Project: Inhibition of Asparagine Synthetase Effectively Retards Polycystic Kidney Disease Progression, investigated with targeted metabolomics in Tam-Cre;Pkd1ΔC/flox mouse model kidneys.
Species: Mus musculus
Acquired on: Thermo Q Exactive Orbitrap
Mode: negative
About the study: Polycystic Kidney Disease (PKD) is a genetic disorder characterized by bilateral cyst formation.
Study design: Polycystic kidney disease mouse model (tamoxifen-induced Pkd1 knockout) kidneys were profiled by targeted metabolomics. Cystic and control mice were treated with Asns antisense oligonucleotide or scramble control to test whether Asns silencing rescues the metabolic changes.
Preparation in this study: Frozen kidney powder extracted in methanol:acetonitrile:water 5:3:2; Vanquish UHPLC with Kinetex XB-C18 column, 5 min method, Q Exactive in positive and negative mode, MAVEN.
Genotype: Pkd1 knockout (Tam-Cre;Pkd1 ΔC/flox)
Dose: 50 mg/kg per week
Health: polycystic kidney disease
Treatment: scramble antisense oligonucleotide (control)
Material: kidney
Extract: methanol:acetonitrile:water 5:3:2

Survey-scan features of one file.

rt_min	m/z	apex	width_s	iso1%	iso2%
1.97	332.174	1.4e5	2	-	-
1.97	160.038	9.0e4	59	-	-
1.97	482.289	7.8e4	1	-	-
1.97	271.061	6.5e4	1	-	-
1.97	287.223	5.5e4	2	-	-
1.97	329.197	3.0e5	2	16	-
1.97	405.141	1.6e5	2	-	-
1.97	256.192	1.3e5	1	-	-
1.97	689.397	1.2e5	2	-	-
1.97	369.220	1.2e5	2	-	-
1.97	317.216	1.0e5	2	-	-
1.97	467.302	1.0e5	1	-	-
1.97	433.236	8.0e4	1	-	-
1.97	342.247	7.9e4	13	-	-
1.97	224.122	7.2e4	8	-	-
1.97	483.273	2.9e5	1	-	-
1.97	580.268	2.7e5	1	-	-
1.97	425.110	1.9e5	2	-	-
1.97	408.221	1.6e5	1	-	-
1.97	354.211	1.5e5	2	-	-
1.97	329.234	1.2e5	5	-	-
1.97	407.187	9.5e4	1	-	-
1.97	209.103	8.9e4	11	-	-
1.97	628.362	6.3e4	1	-	-
1.97	187.134	5.8e4	1	-	-
1.98	362.237	5.6e5	2	20	-
1.98	556.268	3.1e5	1	25	-
1.98	557.288	2.3e5	1	26	-
1.98	177.092	1.9e5	2	-	-
1.98	311.187	1.2e5	2	-	-
1.98	81.296	1.1e5	1	-	-
1.98	168.030	1.0e5	2	-	-
1.98	389.237	8.8e4	14	-	-
1.98	415.197	8.7e4	8	-	-
1.98	624.315	5.8e4	1	-	-
1.98	509.288	5.5e5	1	28	-
1.98	258.153	3.7e5	4	-	-
1.98	323.190	3.2e5	1	-	-
1.98	277.145	2.4e5	1	-	-
1.98	208.109	2.0e5	11	-	-
1.98	374.201	2.0e5	1	-	-
1.98	610.409	1.7e5	3	-	-
1.98	272.169	1.1e5	2	-	-
1.98	474.344	9.6e4	2	-	-
1.98	401.182	6.3e4	2	-	-
1.99	485.279	4.3e5	2	26	-
1.99	303.200	2.8e5	2	-	-
1.99	713.352	2.6e5	1	27	-
1.99	434.237	2.5e5	2	-	-
1.99	596.393	1.4e5	5	-	-
1.99	435.241	1.3e5	2	-	-
1.99	313.144	1.1e5	1	-	-
1.99	612.261	1.1e5	2	-	-
1.99	445.296	7.3e4	1	-	-
1.99	349.205	7.3e4	1	-	-
1.99	856.602	7.3e4	14	-	-
1.99	306.161	6.1e4	1	-	-
1.99	227.202	6.0e4	4	-	-
1.99	620.321	5.7e4	2	-	-
1.99	237.150	5.4e4	2	-	-
1.99	215.165	6.7e5	2	14	-
1.99	485.249	4.2e5	1	67	-
1.99	409.236	4.1e5	2	-	-
1.99	388.253	3.1e5	1	22	-
1.99	529.305	2.0e5	1	-	-
1.99	299.186	1.6e5	2	-	-
1.99	638.331	1.5e5	2	-	-
1.99	267.160	1.0e5	2	-	-
1.99	269.212	8.5e4	2	-	-
1.99	141.092	7.7e4	1	-	-
1.99	436.253	5.6e4	2	-	-
2.00	400.216	1.5e5	1	-	-
2.00	573.330	1.4e5	2	-	-
2.00	169.087	1.2e5	6	-	-
2.00	530.302	6.2e4	1	-	-
2.00	508.365	6.1e4	3	-	-
2.00	199.134	4.1e5	2	15	-
2.00	66.591	3.0e5	1	-	-
2.00	604.362	2.5e5	2	27	-
2.00	415.234	2.0e5	2	-	-
2.00	923.506	1.8e5	2	48	-
2.00	395.244	1.8e5	1	-	-
2.00	411.242	1.6e5	1	-	-
2.00	269.176	1.5e5	3	-	-
2.00	330.211	1.5e5	1	-	-
2.00	403.196	1.4e5	2	-	-
2.00	643.319	1.4e5	1	-	-
2.00	653.302	1.3e5	1	-	-
2.00	380.227	1.1e5	2	-	-
2.00	699.245	1.0e5	1	-	-
2.01	448.274	4.5e5	1	22	-
2.01	566.383	1.8e5	3	29	-
2.01	439.270	1.7e5	1	-	-
2.01	171.139	1.6e5	2	-	-
2.01	290.197	1.5e5	1	-	-
2.01	435.252	1.4e5	1	-	-
2.01	389.292	1.2e5	4	-	-
2.01	483.297	1.2e5	1	-	-
2.01	590.346	1.1e5	1	-	-
2.01	527.323	1.0e5	1	-	-
2.01	430.185	1.0e5	2	-	-
2.01	552.367	8.7e4	3	-	-
2.01	373.187	7.6e4	15	-	-
2.01	219.088	6.0e4	2	-	-
2.01	864.576	6.5e5	13	-	-
2.01	868.607	6.0e5	20	-	-
2.01	474.257	5.0e5	1	56	-
2.01	366.222	4.9e5	4	-	-
2.01	834.529	4.8e5	12	-	-
2.01	561.814	4.7e5	1	80	-
2.01	257.176	4.1e5	2	-	-
2.01	486.257	3.8e5	1	46	-
2.01	446.170	3.5e5	18	16	-
2.01	759.566	3.4e5	10	-	-
2.01	481.295	2.8e5	1	-	-
2.01	753.383	2.2e5	1	-	-
2.01	407.280	1.4e5	1	-	-
2.01	455.268	9.9e4	2	-	-
2.01	746.554	9.6e4	7	-	-
2.01	619.319	9.6e4	1	-	-
2.01	311.223	7.1e4	2	-	-
2.01	245.103	6.5e4	6	-	-
2.01	209.155	6.3e4	1	-	-
2.01	315.145	6.3e4	2	-	-
2.01	93.846	6.0e4	9	-	-
2.02	403.213	6.6e5	1	27	-
2.02	165.056	6.4e5	2	-	-
2.02	389.197	4.3e5	2	-	-
2.02	850.560	3.3e5	8	-	-
2.02	729.383	1.7e5	1	-	-
2.02	760.514	1.5e5	6	-	-
2.02	866.585	1.3e5	11	-	-
2.02	221.155	8.6e4	1	-	-
2.02	375.166	5.7e4	2	-	-
2.02	301.202	5.6e4	3	-	-
2.02	93.001	5.4e4	12	-	-
2.02	417.211	4.7e5	2	29	-
2.02	417.156	3.9e5	1	24	-
2.02	854.592	3.5e5	15	-	-
2.02	353.215	2.3e5	2	25	-
2.02	239.165	2.3e5	2	-	-
2.02	805.580	2.0e5	10	29	-
2.02	403.140	1.6e5	1	-	-
2.02	870.616	1.4e5	13	-	-
2.02	232.098	1.2e5	1	-	-
2.02	109.041	1.2e5	1	-	-
2.02	236.105	9.1e4	1	-	-
2.02	678.362	8.7e4	1	-	-
2.02	499.767	6.9e4	1	-	-
2.02	557.298	6.2e4	1	-	-
2.02	356.226	2.4e5	2	-	-
2.02	820.598	1.1e5	8	-	-
2.02	697.357	1.1e5	2	-	-
2.02	251.114	6.3e4	14	-	-
2.02	608.321	6.2e4	2	-	-
2.03	390.268	3.6e5	1	21	-
2.03	351.221	2.8e5	1	-	-
2.03	851.564	2.2e5	8	31	-
2.03	152.035	1.9e5	3	-	-
2.03	291.160	1.3e5	2	-	-
2.03	809.517	9.5e4	10	-	-
2.03	251.060	8.5e4	2	-	-
2.03	136.863	7.8e4	7	-	-
2.03	97.328	7.4e4	4	-	-
2.03	313.202	7.2e4	2	-	-
2.03	103.004	6.2e4	9	-	-
2.03	443.229	5.9e4	4	-	-
2.03	778.561	5.7e4	2	-	-
2.03	471.261	5.7e4	4	-	-
2.03	469.283	4.7e5	2	-	-
2.03	225.150	4.2e5	2	-	-
2.03	865.579	3.7e5	14	-	-
2.03	835.533	2.9e5	11	-	-
2.03	828.576	2.7e5	12	-	-
2.03	432.279	1.9e5	1	37	-
2.03	760.569	1.8e5	10	-	-
2.03	513.310	1.8e5	1	-	-
2.03	511.304	1.7e5	1	-	-
2.03	90.731	1.1e5	15	-	-
2.03	285.171	1.1e5	5	-	-
2.03	375.278	9.2e4	5	-	-
2.03	824.545	8.2e4	13	-	-
2.03	773.533	7.0e4	9	-	-
2.03	241.217	6.1e4	2	-	-
2.03	784.506	6.1e4	6	-	-
2.03	902.521	6.0e4	1	-	-
2.04	155.108	4.2e5	2	-	-
2.04	622.336	2.3e5	2	-	-
2.04	431.228	7.3e4	8	-	-
2.04	127.040	5.8e4	7	-	-
2.04	803.564	6.2e5	10	65	-
2.04	842.592	5.6e5	15	55	-
2.04	80.917	4.9e5	2	-	-
2.04	461.249	3.9e5	2	56	-
2.04	395.247	2.2e5	1	-	-
2.04	389.292	2.2e5	2	-	-
2.04	490.281	1.4e5	2	-	-
2.04	485.403	1.0e5	1	-	-
2.04	557.336	9.3e4	1	-	-
2.04	419.229	6.4e4	5	-	-
2.04	359.207	5.5e4	4	-	-
2.05	391.213	6.6e5	1	19	-
2.05	277.145	1.6e5	1	-	-
2.05	463.263	1.6e5	3	60	-
2.05	839.564	1.5e5	8	-	-
2.05	571.312	1.1e5	1	-	-
2.05	469.238	9.3e4	1	-	-
2.05	97.328	8.4e4	1	-	-
2.05	761.517	8.2e4	7	-	-
2.05	295.155	7.6e4	1	-	-
2.05	466.330	5.7e4	2	-	-
2.05	271.155	5.4e4	2	-	-
2.05	566.346	4.9e5	2	22	-
2.05	333.247	3.5e5	2	-	-
2.05	197.061	2.2e5	1	-	-
2.05	255.079	2.2e5	1	-	-
2.05	439.274	1.5e5	1	-	-
2.05	829.579	1.4e5	8	-	-
2.05	297.047	1.2e5	2	-	-
2.05	482.254	1.0e5	5	75	-
2.05	893.610	1.0e5	16	-	-
2.05	331.176	6.5e4	2	-	-
2.05	431.177	6.0e4	2	-	-
2.05	257.133	5.5e4	2	-	-
2.06	489.278	4.5e5	2	-	-
2.06	387.286	3.6e5	2	-	-
2.06	365.236	2.1e5	1	-	-
2.06	438.299	1.6e5	2	-	-
2.06	476.272	1.4e5	2	-	-
2.06	90.059	1.1e5	10	-	-
2.06	837.547	7.4e4	11	-	-
2.06	584.394	5.8e4	1	-	-
2.06	215.165	5.0e5	2	12	-
2.06	229.181	3.2e5	2	21	-
2.06	215.051	2.6e5	2	-	-
2.06	437.267	1.1e5	1	-	-
2.06	327.254	9.0e4	1	-	-
2.06	248.080	8.8e4	4	-	-
2.06	109.041	7.5e4	2	-	-
2.06	355.107	5.8e4	4	-	-
2.06	85.029	5.6e4	4	-	-
2.06	379.234	2.4e5	1	-	-
2.06	227.202	1.5e5	3	-	-
2.06	462.257	1.3e5	2	-	-
2.06	409.262	1.2e5	3	-	-
2.06	253.181	1.1e5	1	-	-
2.06	315.218	1.0e5	2	-	-
2.06	636.388	9.4e4	4	-	-
2.06	662.368	8.2e4	1	-	-
2.06	747.566	6.0e4	7	-	-
2.07	430.263	3.4e5	1	31	-
2.07	434.295	2.2e5	1	-	-
2.07	426.187	1.7e5	5	-	-
2.07	297.207	6.2e4	2	-	-
2.07	361.187	5.8e4	2	-	-
2.07	245.103	5.6e4	2	-	-
2.07	612.261	6.1e5	2	31	-
2.07	530.302	4.2e5	3	35	32
2.07	869.611	3.2e5	19	-	-
2.07	311.117	2.6e5	11	-	-
2.07	135.895	2.2e5	7	-	-
2.07	449.312	2.2e5	2	-	-
2.07	557.320	1.8e5	2	-	-
2.07	636.350	1.6e5	2	-	-
2.07	193.087	1.2e5	2	-	-
2.07	138.588	1.0e5	2	-	-
2.07	281.176	8.8e4	3	-	-
2.07	537.331	8.0e4	1	-	-
2.07	185.155	6.3e4	9	-	-
2.07	556.326	6.3e4	1	-	-
2.07	430.318	5.9e4	2	-	-
2.08	299.186	3.0e5	2	16	-
2.08	638.440	2.0e5	1	-	-
2.08	430.182	1.0e5	8	-	-
2.08	166.051	1.0e5	3	-	-
2.08	473.403	5.1e5	2	21	-
2.08	293.176	4.9e5	2	20	-
2.08	271.191	3.4e5	2	-	-
2.08	237.150	1.6e5	2	-	-
2.08	226.181	1.5e5	1	-	-
2.08	405.268	1.4e5	10	-	-
2.09	585.328	2.2e5	2	-	-
2.09	357.228	1.8e5	3	-	-
2.09	305.176	1.8e5	2	-	-
2.09	408.258	1.8e5	1	-	-
2.09	211.127	1.8e5	9	-	-
2.09	286.202	1.7e5	1	-	-
2.09	641.091	1.0e5	19	-	-
2.09	758.498	9.3e4	9	-	-
2.09	521.397	6.3e4	2	-	-
2.09	509.344	5.6e4	2	-	-
2.09	341.270	1.6e5	1	-	-
2.09	97.328	1.1e5	3	-	-
2.09	813.542	9.5e4	9	-	-
2.09	378.301	8.8e4	15	-	-
2.09	545.263	5.8e4	2	-	-
2.10	224.028	4.8e5	1	-	-
2.10	419.283	1.9e5	12	-	-
2.10	147.959	1.5e5	15	-	-
2.10	836.544	1.4e5	10	-	-
2.10	285.065	9.7e4	1	-	-
2.10	702.398	9.4e4	2	-	-
2.10	477.305	7.7e4	1	-	-
2.10	463.289	7.2e4	1	-	-
2.10	265.181	6.6e4	2	-	-
2.10	251.165	6.0e4	5	-	-
2.10	343.231	5.6e4	6	-	-
2.10	508.341	1.8e5	2	-	-
2.10	163.040	1.2e5	1	-	-
2.10	346.177	1.2e5	1	-	-
2.10	123.902	8.5e4	10	-	-
2.10	197.118	7.3e4	1	-	-
2.10	93.824	6.3e4	4	-	-
2.11	640.292	3.0e5	4	33	-
2.11	283.192	2.7e5	2	-	-
2.11	888.576	1.3e5	1	-	-
2.11	245.121	1.3e5	1	-	-
2.11	523.419	1.2e5	1	-	-
2.11	384.175	1.1e5	3	-	-
2.11	149.134	9.7e4	1	-	-
2.11	372.139	8.6e4	8	-	-
2.11	784.507	8.4e4	5	-	-
2.11	335.223	7.8e4	2	-	-
2.11	91.022	6.0e4	1	-	-
2.11	255.160	5.9e4	4	-	-
2.11	313.165	5.9e4	4	-	-
2.11	796.513	5.4e4	4	-	-
2.11	464.315	5.4e4	2	-	-
2.11	259.137	5.7e5	2	13	-
2.11	443.196	5.1e5	12	-	-
2.11	806.498	3.5e5	8	60	-
2.11	419.152	2.5e5	15	-	-
2.11	558.333	2.2e5	4	50	44
2.11	578.347	1.3e5	4	-	-
2.11	585.352	1.0e5	2	-	-
2.11	878.591	9.3e4	9	-	-
2.11	373.135	8.9e4	10	-	-
2.11	638.368	8.6e4	4	-	-
2.11	436.283	8.4e4	6	-	-
2.11	229.145	7.8e4	6	-	-
2.11	429.180	5.8e5	15	-	-
2.11	357.123	4.7e5	12	16	17
2.11	389.292	3.7e5	5	-	-
2.11	192.111	1.7e5	1	-	-
2.11	395.244	1.4e5	1	-	-
2.11	403.252	1.4e5	15	-	-
2.11	207.106	1.3e5	2	-	-
2.11	367.168	8.6e4	9	-	-
2.11	100.934	7.3e4	3	-	-
2.11	305.191	7.0e4	3	-	-
2.11	390.330	6.7e4	2	-	-
2.11	286.210	6.7e4	2	-	-
2.11	624.352	6.4e4	1	-	-
2.12	251.060	2.8e5	1	-	-
2.12	180.957	1.3e5	9	-	-
2.12	287.187	1.0e5	2	-	-
2.12	773.532	9.3e4	5	-	-
2.12	93.824	7.8e4	2	-	-
2.12	195.139	1.8e5	1	-	-
2.12	315.197	1.1e5	1	-	-
2.12	832.513	8.1e4	13	-	-
2.12	375.314	7.4e4	5	-	-
2.12	287.223	6.7e4	5	-	-
2.12	387.275	5.9e4	3	-	-
2.13	371.138	6.8e5	11	-	-
2.13	384.258	4.8e5	1	32	-
2.13	357.247	2.6e5	13	-	-
2.13	503.163	1.3e5	8	-	-
2.13	180.067	1.3e5	1	-	-
2.13	343.107	1.2e5	1	-	-
2.13	285.083	7.3e4	5	-	-
2.13	365.182	6.3e4	3	-	-
2.13	297.244	5.6e4	1	-	-
2.13	902.522	5.4e4	1	-	-
2.13	223.134	2.9e5	2	-	-
2.13	417.268	2.9e5	12	-	-
2.13	341.233	1.5e5	2	-	-
2.13	479.320	1.5e5	1	-	-
2.13	319.177	6.0e4	4	-	-
2.14	383.175	5.8e5	13	-	-
2.14	366.163	3.4e5	9	-	-
2.14	892.607	2.0e5	5	-	-
2.14	243.160	1.5e5	2	-	-
2.14	509.327	1.0e5	2	-	-
2.14	297.207	7.9e4	4	-	-
2.14	205.123	7.4e4	1	-	-
2.14	245.103	7.2e4	4	-	-
2.14	314.242	6.4e4	3	-	-
2.14	199.170	5.9e4	4	-	-
2.14	325.078	2.3e5	1	-	-
2.14	253.123	2.1e5	1	-	-
2.14	222.077	2.0e5	1	-	-
2.14	207.139	1.7e5	2	-	-
2.14	299.223	1.4e5	3	-	-
2.14	313.202	1.1e5	2	-	-
2.14	498.263	1.1e5	1	-	-
2.15	431.184	6.2e5	1	19	-
2.15	285.207	3.7e5	2	27	-
2.15	169.123	2.4e5	4	-	-
2.15	374.245	2.3e5	1	-	-
